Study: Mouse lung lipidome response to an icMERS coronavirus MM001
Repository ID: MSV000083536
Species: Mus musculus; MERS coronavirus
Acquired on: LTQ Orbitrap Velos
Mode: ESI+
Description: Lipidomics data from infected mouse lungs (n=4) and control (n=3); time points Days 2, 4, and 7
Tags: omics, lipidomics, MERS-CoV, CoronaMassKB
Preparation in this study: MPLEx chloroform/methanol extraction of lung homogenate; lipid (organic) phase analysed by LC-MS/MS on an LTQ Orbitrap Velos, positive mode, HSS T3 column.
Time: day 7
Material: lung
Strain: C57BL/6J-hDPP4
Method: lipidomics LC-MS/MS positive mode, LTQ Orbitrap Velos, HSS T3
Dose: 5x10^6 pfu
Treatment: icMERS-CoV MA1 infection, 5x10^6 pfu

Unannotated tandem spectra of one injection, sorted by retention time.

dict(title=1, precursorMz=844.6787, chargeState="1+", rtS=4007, masses=[184.043, 185.010, 827.929, 660.721, 704.823, 589.644, 826.973], heights=[100, 16, 13, 11, 9, 6, 3])

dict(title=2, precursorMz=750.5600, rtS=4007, masses=[390.327, 364.326, 732.763, 387.336, 361.338, 626.754, 733.802, 732.080, 609.666, 184.057, 365.342, 652.761, 663.504, 690.642, 386.374, 707.621, 185.086, 692.675], heights=[100, 55, 51, 21, 20, 15, 14, 14, 11, 10, 8, 8, 5, 4, 4, 4, 3, 3])

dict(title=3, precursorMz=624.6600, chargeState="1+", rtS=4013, masses=[606.816, 607.719, 300.366, 605.919, 589.839, 268.322, 568.768, 267.330], heights=[100, 40, 39, 17, 8, 8, 8, 7])

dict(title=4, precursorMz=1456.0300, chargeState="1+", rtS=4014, masses=[877.700, 878.646, 1438.372, 879.709, 851.557, 852.702, 1437.471, 876.620, 853.677, 855.687, 603.744, 854.724, 639.526, 578.636, 1395.750, 818.761, 848.857, 860.744, 829.870, 828.844, 801.743, 1397.495, 822.892, 1199.963, 881.740, 605.730, 905.784, 820.996], heights=[100, 89, 74, 59, 52, 51, 51, 32, 29, 22, 22, 22, 21, 20, 18, 17, 17, 17, 16, 16, 16, 15, 15, 13, 13, 11, 11, 11])

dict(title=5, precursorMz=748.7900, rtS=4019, masses=[364.351, 184.099, 730.795, 385.378, 731.842, 607.692, 650.707, 713.807, 388.363, 688.812, 651.769, 185.093], heights=[100, 58, 45, 39, 33, 19, 17, 11, 5, 4, 4, 3])

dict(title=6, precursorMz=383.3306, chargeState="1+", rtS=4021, masses=[365.379, 327.189, 366.437, 157.153, 109.135, 328.281, 325.346, 229.288, 261.327, 159.151, 295.334, 301.319, 145.177, 215.219, 245.258, 201.205], heights=[100, 35, 21, 11, 7, 7, 6, 4, 4, 4, 4, 4, 4, 4, 4, 4])

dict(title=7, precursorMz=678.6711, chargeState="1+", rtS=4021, masses=[660.703, 184.073, 292.300, 113.096, 133.086, 95.085, 590.660, 672.020, 226.224, 247.206, 93.955, 152.190, 660.975, 171.878, 235.973, 516.980, 126.012, 171.888], heights=[100, 61, 35, 19, 18, 16, 15, 14, 14, 13, 13, 13, 13, 12, 11, 11, 11, 10])

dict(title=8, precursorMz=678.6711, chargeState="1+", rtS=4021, masses=[660.798, 661.711, 591.663, 618.806, 620.807], heights=[100, 27, 4, 3, 3])

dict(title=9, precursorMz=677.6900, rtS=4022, masses=[677.699, 546.557, 659.691, 95.086, 123.117, 109.101, 123.080, 106.923, 477.584, 215.833, 368.895, 203.162, 94.989, 119.039, 107.962], heights=[100, 10, 10, 10, 8, 5, 5, 5, 4, 4, 4, 4, 4, 4, 4])

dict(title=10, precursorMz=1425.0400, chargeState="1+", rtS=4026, masses=[1407.380, 1406.601, 1365.268, 798.739, 842.861, 1302.602, 818.757, 1065.152, 769.683, 802.779, 849.714, 796.968, 814.669, 1408.878, 850.572, 816.328, 1381.972, 813.886, 800.773, 820.796, 790.803, 1300.839, 828.664, 774.733, 1197.690, 847.632, 801.848, 1042.641], heights=[100, 78, 48, 41, 38, 31, 29, 25, 23, 22, 21, 21, 21, 21, 21, 20, 20, 20, 19, 18, 18, 18, 17, 16, 16, 15, 15, 15])

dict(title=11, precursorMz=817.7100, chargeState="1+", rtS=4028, masses=[184.041, 799.844, 185.009, 186.084], heights=[100, 26, 16, 6])

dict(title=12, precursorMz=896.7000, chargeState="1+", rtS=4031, masses=[711.752, 184.026, 878.977, 879.881, 525.676, 878.010, 599.615, 526.677, 837.694, 185.075, 836.753, 809.697, 838.877, 640.481, 689.837, 798.787, 524.861, 597.614, 861.950, 861.118], heights=[100, 76, 40, 34, 18, 17, 17, 12, 9, 8, 8, 8, 7, 5, 5, 5, 4, 4, 3, 3])

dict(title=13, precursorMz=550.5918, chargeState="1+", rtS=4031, masses=[296.331, 294.315, 532.582, 267.268, 300.326, 298.311], heights=[100, 93, 83, 41, 16, 10])

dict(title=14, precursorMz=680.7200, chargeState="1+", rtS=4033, masses=[662.870, 663.848, 644.891, 549.766, 645.888], heights=[100, 62, 9, 8, 7])

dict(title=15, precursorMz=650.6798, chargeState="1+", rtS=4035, masses=[632.809, 537.688, 633.714, 536.711, 323.390], heights=[100, 22, 19, 10, 3])

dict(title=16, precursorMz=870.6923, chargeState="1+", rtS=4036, masses=[184.053, 685.771, 852.911], heights=[100, 10, 9])

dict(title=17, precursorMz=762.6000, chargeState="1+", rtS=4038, masses=[184.002, 744.836, 185.016, 745.784, 743.930, 577.580, 621.631], heights=[100, 10, 6, 6, 4, 4, 3])

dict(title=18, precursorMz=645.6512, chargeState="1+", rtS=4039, masses=[627.787, 505.597, 519.625, 435.515, 561.730, 477.575, 533.715, 421.504, 609.774, 449.531, 491.714, 547.700, 407.497, 379.424, 575.699, 628.696, 351.426, 365.442, 589.751, 587.735, 337.407, 599.759, 459.556, 267.330, 281.256, 501.738, 543.762], heights=[100, 14, 12, 11, 11, 11, 10, 10, 9, 9, 9, 9, 8, 8, 7, 7, 6, 6, 5, 5, 5, 5, 4, 4, 3, 3, 3])

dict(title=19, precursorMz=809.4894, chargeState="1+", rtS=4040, masses=[750.733, 792.677, 792.039, 340.144, 749.666, 184.121, 790.986, 753.798, 420.515, 392.461, 684.806, 668.906, 626.793, 452.700, 433.990, 751.764, 390.391, 393.465], heights=[100, 55, 49, 37, 18, 16, 13, 7, 6, 5, 5, 4, 4, 4, 3, 3, 3, 3])

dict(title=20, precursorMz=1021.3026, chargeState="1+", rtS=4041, masses=[613.697, 1003.068, 612.653, 496.743, 525.669, 1004.205, 659.681, 660.666, 524.742, 585.679, 408.323, 611.477, 641.767, 630.580, 583.681, 960.990, 584.718, 614.747, 658.818, 632.697, 766.818, 410.370, 737.827, 961.613, 409.449, 431.524, 553.112, 977.641], heights=[100, 78, 51, 42, 34, 33, 29, 29, 28, 28, 23, 18, 17, 14, 13, 13, 13, 12, 12, 10, 10, 9, 9, 8, 8, 7, 7, 7])

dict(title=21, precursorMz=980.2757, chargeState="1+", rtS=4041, masses=[299.062, 359.029, 355.070, 149.045, 221.084, 281.051, 225.043, 341.018, 415.037, 239.095, 285.010, 429.089, 167.055, 344.977, 400.985, 418.995, 295.103, 475.004, 326.965, 266.999, 147.066, 207.032, 324.987, 209.012, 503.107, 227.022], heights=[100, 94, 93, 83, 80, 72, 61, 59, 44, 43, 35, 26, 20, 19, 12, 8, 7, 7, 5, 4, 4, 4, 4, 4, 3, 3])

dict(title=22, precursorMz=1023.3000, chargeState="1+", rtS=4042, masses=[1005.109, 1006.122, 1007.100, 963.219, 965.082, 415.478, 631.735, 653.639, 782.773, 936.154, 964.022, 727.765, 614.903, 975.634, 412.316, 445.356, 988.134, 911.051, 722.868, 979.053, 573.993, 1014.913, 487.877, 709.473, 627.767, 765.378, 740.995, 586.679], heights=[100, 67, 23, 21, 16, 15, 14, 14, 11, 11, 10, 10, 9, 9, 9, 8, 8, 8, 8, 8, 8, 8, 8, 7, 7, 7, 7, 7])

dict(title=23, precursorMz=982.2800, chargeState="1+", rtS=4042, masses=[149.045, 221.084, 299.062, 359.029, 355.070, 281.051, 225.043, 341.018, 239.095, 361.027, 357.068, 360.029, 300.062, 415.037, 356.071, 285.010, 301.059, 167.056, 282.051, 222.085, 342.019, 429.089, 343.017, 417.035, 283.048, 416.038, 344.975, 223.081], heights=[100, 84, 83, 73, 70, 63, 62, 45, 40, 36, 32, 30, 28, 28, 27, 27, 25, 22, 19, 19, 18, 18, 18, 16, 16, 16, 13, 13])

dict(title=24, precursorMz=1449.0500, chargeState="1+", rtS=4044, masses=[1431.444, 1389.463, 875.891, 1126.375, 854.759, 822.725, 873.691, 875.132, 1375.524, 1388.092, 856.165, 808.875, 1402.960, 866.800, 1151.244, 1390.820, 849.732, 627.777, 1376.650, 834.729, 1432.260, 400.428, 1079.088, 605.400, 846.925, 1098.966, 1405.707, 388.179], heights=[100, 55, 45, 38, 37, 34, 31, 28, 27, 25, 24, 23, 23, 23, 22, 21, 21, 20, 20, 18, 17, 17, 17, 17, 16, 16, 16, 16])

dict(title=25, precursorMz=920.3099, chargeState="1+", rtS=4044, masses=[184.073, 221.084, 225.043, 149.045, 239.095, 299.062, 281.051, 295.103, 167.055, 355.070, 369.123, 207.032, 185.077, 209.012, 313.115], heights=[100, 69, 54, 38, 35, 28, 22, 20, 10, 9, 7, 4, 4, 3, 3])

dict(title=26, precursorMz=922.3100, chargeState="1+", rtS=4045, masses=[184.073, 221.084, 225.043, 149.045, 239.095, 299.062, 281.051, 222.084, 226.043, 295.103, 223.081, 227.039, 167.055, 185.077, 301.060, 300.062, 240.095, 241.091, 296.103, 283.049, 355.070, 282.051, 150.044, 297.101, 151.041, 369.123, 209.011, 207.032], heights=[100, 69, 55, 45, 36, 27, 17, 15, 14, 14, 14, 11, 11, 10, 9, 9, 8, 8, 6, 6, 5, 5, 5, 5, 5, 4, 4, 4])

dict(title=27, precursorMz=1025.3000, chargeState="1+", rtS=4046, masses=[1008.185, 1007.099, 885.026, 963.980, 442.472, 784.880, 603.813, 415.469, 980.134, 909.419, 899.141, 982.068, 414.666, 686.176, 882.985, 989.953, 626.869, 618.681, 441.329, 967.747, 901.154, 549.111, 995.446, 475.767, 615.805, 910.095, 450.520, 914.197], heights=[100, 85, 36, 35, 34, 29, 28, 26, 24, 24, 21, 19, 19, 19, 16, 16, 16, 15, 14, 13, 12, 12, 12, 11, 11, 11, 11, 11])

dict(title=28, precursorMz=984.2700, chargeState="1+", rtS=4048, masses=[149.045, 221.084, 299.062, 361.026, 225.043, 359.029, 281.051, 357.067, 301.058, 360.030, 355.070, 343.017, 184.073, 239.095, 300.062, 341.019, 356.070, 283.049, 167.055, 282.052, 417.034, 223.080, 227.039, 285.010, 151.042, 222.084, 241.091, 287.006], heights=[100, 68, 62, 57, 55, 52, 50, 49, 40, 36, 34, 34, 34, 33, 32, 32, 31, 31, 30, 29, 27, 25, 24, 23, 22, 21, 20, 19])

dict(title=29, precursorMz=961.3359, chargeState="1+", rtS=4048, masses=[944.093, 945.005, 943.077, 926.080, 926.981, 901.964, 900.939, 902.989, 623.644, 918.112, 599.666, 884.290, 705.748, 844.909, 903.861], heights=[100, 54, 27, 27, 23, 14, 9, 5, 4, 4, 4, 4, 4, 3, 3])

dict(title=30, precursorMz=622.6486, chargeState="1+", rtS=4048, masses=[323.331, 267.268, 622.643, 604.638, 326.378, 366.373, 310.311, 295.299, 356.389, 300.326, 296.331, 97.101, 95.086], heights=[100, 86, 57, 52, 7, 7, 6, 5, 4, 4, 3, 3, 3])

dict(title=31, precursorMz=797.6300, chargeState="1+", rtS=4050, masses=[656.784, 197.085, 779.799, 765.842, 198.047, 715.802, 600.753, 766.829, 738.855, 601.783, 613.714, 741.802, 587.797, 184.091, 647.676, 727.726, 578.719, 199.096, 237.110, 687.640, 579.594, 701.674, 754.753, 599.674, 673.648, 545.668, 577.694, 655.724], heights=[100, 100, 70, 63, 42, 23, 21, 19, 18, 18, 17, 16, 16, 14, 14, 13, 13, 13, 12, 12, 11, 11, 11, 10, 10, 10, 9, 9])

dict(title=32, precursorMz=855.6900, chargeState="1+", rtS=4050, masses=[837.949, 184.054, 797.794, 796.734, 795.663, 838.838, 837.079, 714.960, 819.925, 599.557, 767.820, 781.815, 185.041, 488.554, 847.153, 487.242, 670.787, 476.510, 656.638, 517.496, 614.025, 699.855, 669.971, 723.392, 820.680, 799.800, 477.488, 695.271], heights=[100, 72, 63, 54, 21, 18, 13, 10, 9, 8, 8, 7, 7, 7, 6, 6, 6, 6, 6, 6, 6, 5, 5, 5, 5, 5, 5, 5])

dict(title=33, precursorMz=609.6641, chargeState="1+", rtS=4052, masses=[355.126, 591.759, 592.735, 590.873, 563.775, 553.565, 577.379, 371.226, 281.030, 221.073, 267.176, 549.716], heights=[100, 50, 22, 15, 13, 10, 8, 8, 7, 6, 4, 3])

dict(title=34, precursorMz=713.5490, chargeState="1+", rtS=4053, masses=[440.487, 197.074, 695.784, 657.654, 439.471, 552.690, 468.489, 496.522, 524.576, 694.933, 495.524, 412.410, 467.488, 656.624, 551.696, 411.392, 696.695, 681.797, 523.677, 461.536, 580.766, 517.711, 581.872, 631.688, 529.593, 503.528, 589.639, 655.750], heights=[100, 89, 84, 64, 64, 59, 56, 54, 38, 37, 34, 31, 29, 28, 24, 23, 22, 15, 15, 14, 12, 11, 11, 10, 9, 9, 9, 9])

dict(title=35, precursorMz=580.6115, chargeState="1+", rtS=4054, masses=[563.747, 562.798, 519.731, 545.761, 561.855, 239.228], heights=[100, 70, 14, 9, 7, 7])

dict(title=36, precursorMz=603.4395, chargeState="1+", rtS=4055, masses=[585.682, 265.290, 197.170, 545.655, 584.770, 571.567, 321.331, 529.667, 567.767, 547.658, 319.391, 586.677, 263.239, 291.296, 347.339, 393.469, 561.780, 553.699, 247.226, 151.028, 543.688, 267.284, 165.143, 191.243, 533.624, 137.173, 505.683, 351.431], heights=[100, 35, 32, 30, 18, 15, 12, 12, 11, 11, 10, 10, 10, 10, 10, 9, 8, 8, 8, 6, 5, 5, 5, 5, 5, 4, 4, 4])

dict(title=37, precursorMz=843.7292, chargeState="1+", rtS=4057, masses=[184.086, 825.907, 185.036], heights=[100, 29, 4])

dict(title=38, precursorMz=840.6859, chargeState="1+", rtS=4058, masses=[655.683, 823.848, 781.757, 823.056, 793.675, 184.071, 545.576, 547.571, 795.790, 599.636, 780.791, 197.068, 519.512, 543.618, 763.724, 569.670, 595.566, 571.594, 657.735, 805.918, 656.385, 822.054, 597.586, 699.764, 285.311, 567.680, 792.812, 573.607], heights=[100, 85, 73, 33, 24, 23, 22, 18, 15, 15, 14, 10, 10, 10, 10, 9, 8, 8, 8, 7, 6, 6, 5, 4, 4, 4, 4, 4])

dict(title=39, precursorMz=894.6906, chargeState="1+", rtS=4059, masses=[184.115, 524.702, 834.822, 877.016, 835.810, 709.809, 525.723, 878.039, 858.644, 876.015, 836.797, 710.716, 859.857, 833.845, 711.829, 837.880, 753.936, 608.654, 838.783, 809.753, 597.602, 526.526, 687.852], heights=[100, 57, 43, 35, 34, 31, 21, 21, 12, 12, 7, 7, 6, 5, 5, 5, 5, 5, 5, 4, 3, 3, 3])

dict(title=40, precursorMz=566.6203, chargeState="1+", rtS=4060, masses=[549.722, 548.782, 536.747, 547.981, 537.793], heights=[100, 32, 15, 5, 4])

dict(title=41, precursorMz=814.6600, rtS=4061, masses=[184.056, 796.835, 547.587, 797.835, 185.093, 629.720, 493.575, 673.757, 420.401, 771.753, 569.581], heights=[100, 43, 32, 25, 15, 9, 6, 4, 3, 3, 3])

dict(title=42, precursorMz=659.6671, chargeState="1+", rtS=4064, masses=[641.805, 623.736, 642.763, 379.360, 365.401, 449.516, 393.459, 407.458, 351.366, 603.725, 519.610, 613.840, 309.323, 575.667, 281.308, 323.375, 477.533, 337.400, 421.479, 505.542, 561.763, 267.289, 533.633, 295.315, 463.543, 589.745, 601.694, 547.680], heights=[100, 10, 9, 9, 9, 9, 8, 8, 8, 8, 8, 7, 7, 7, 7, 7, 6, 6, 6, 6, 6, 6, 6, 5, 5, 5, 5, 5])

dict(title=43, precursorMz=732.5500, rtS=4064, masses=[184.106, 714.890, 713.854, 715.905, 591.711], heights=[100, 34, 17, 7, 6])

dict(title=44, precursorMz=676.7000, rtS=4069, masses=[659.773, 658.773, 648.870, 641.818, 660.377, 618.787, 640.888, 616.719, 589.761, 364.346], heights=[100, 71, 9, 9, 8, 7, 4, 4, 4, 4])

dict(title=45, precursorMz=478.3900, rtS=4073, masses=[460.423, 461.424, 420.419, 433.443, 418.454, 419.423, 391.301, 408.459, 442.222, 421.280, 352.925, 443.401, 324.321, 109.105, 437.364, 448.828, 396.482, 323.341, 404.409, 225.242, 281.339, 417.333, 402.345, 250.307, 311.255, 309.276, 450.449, 328.215], heights=[100, 69, 19, 16, 13, 12, 10, 7, 7, 7, 6, 6, 6, 5, 5, 5, 5, 5, 4, 4, 4, 4, 4, 4, 4, 3, 3, 3])

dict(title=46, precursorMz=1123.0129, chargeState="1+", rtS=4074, masses=[1105.202, 540.598, 512.484, 487.486, 1063.403, 762.893, 1106.000, 520.522, 494.555, 603.848, 538.573, 1091.072, 510.559, 515.477, 1049.080, 516.760, 496.314, 1090.251, 651.970, 400.684, 488.489, 498.510, 389.715, 737.835, 836.898, 462.461, 1037.985, 858.896], heights=[100, 76, 72, 18, 15, 15, 14, 14, 11, 11, 10, 10, 9, 9, 9, 8, 8, 7, 7, 6, 6, 6, 6, 6, 5, 5, 5, 5])

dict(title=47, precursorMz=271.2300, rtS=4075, masses=[215.196, 214.259, 201.233, 174.215, 177.182, 175.165, 229.245, 94.094, 176.205, 191.161, 189.175, 179.209, 200.217, 161.149, 121.150, 95.113, 188.200, 93.067, 163.127, 120.105, 108.113, 228.240, 187.190, 186.200, 160.091, 122.145, 165.212, 134.122], heights=[100, 60, 28, 27, 27, 25, 24, 24, 23, 21, 19, 18, 18, 17, 17, 17, 15, 15, 15, 14, 14, 14, 14, 13, 12, 11, 9, 9])

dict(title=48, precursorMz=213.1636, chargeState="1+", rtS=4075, masses=[157.135, 196.184, 195.169, 171.161, 153.085, 121.136, 143.084, 155.158, 158.120, 177.195, 133.145, 131.159, 167.084], heights=[100, 92, 64, 49, 19, 13, 12, 10, 8, 7, 7, 6, 5])

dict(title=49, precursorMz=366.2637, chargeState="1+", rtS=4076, masses=[349.374, 306.274, 308.322, 331.370, 320.386, 307.308, 324.322, 241.274, 322.388, 255.285, 173.159, 151.086, 260.250, 226.191, 278.193, 285.347, 266.219, 239.125, 292.365, 325.263, 187.197, 161.174, 249.246, 357.307, 288.746, 204.088, 282.345, 159.113], heights=[100, 26, 24, 17, 15, 13, 13, 13, 13, 6, 5, 5, 5, 5, 5, 5, 5, 4, 4, 4, 4, 4, 4, 4, 4, 3, 3, 3])

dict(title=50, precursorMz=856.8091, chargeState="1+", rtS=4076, masses=[839.988, 798.638, 840.867, 797.771, 184.081, 601.651, 799.914, 716.902, 821.909, 538.649, 802.041, 839.246, 573.637, 784.050, 602.504, 733.834, 826.058, 537.702, 560.652, 185.072, 575.700, 813.953, 574.734, 605.699, 478.526, 673.677, 509.663, 814.721], heights=[100, 35, 29, 28, 16, 14, 14, 12, 8, 8, 8, 7, 6, 6, 6, 6, 6, 5, 5, 5, 5, 4, 4, 4, 4, 4, 4, 4])

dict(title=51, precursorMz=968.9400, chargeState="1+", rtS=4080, masses=[951.909, 647.610, 622.623, 623.620, 646.631, 621.639, 951.079, 673.656, 672.648, 649.587, 645.682, 648.666, 908.844, 909.840, 933.939, 950.190, 671.624, 624.604, 335.386, 625.613, 952.635, 362.397, 385.342, 670.633, 651.750, 910.922, 620.993, 686.726], heights=[100, 63, 59, 55, 52, 19, 19, 18, 18, 18, 17, 15, 9, 8, 7, 6, 6, 5, 5, 5, 4, 4, 4, 4, 3, 3, 3, 3])
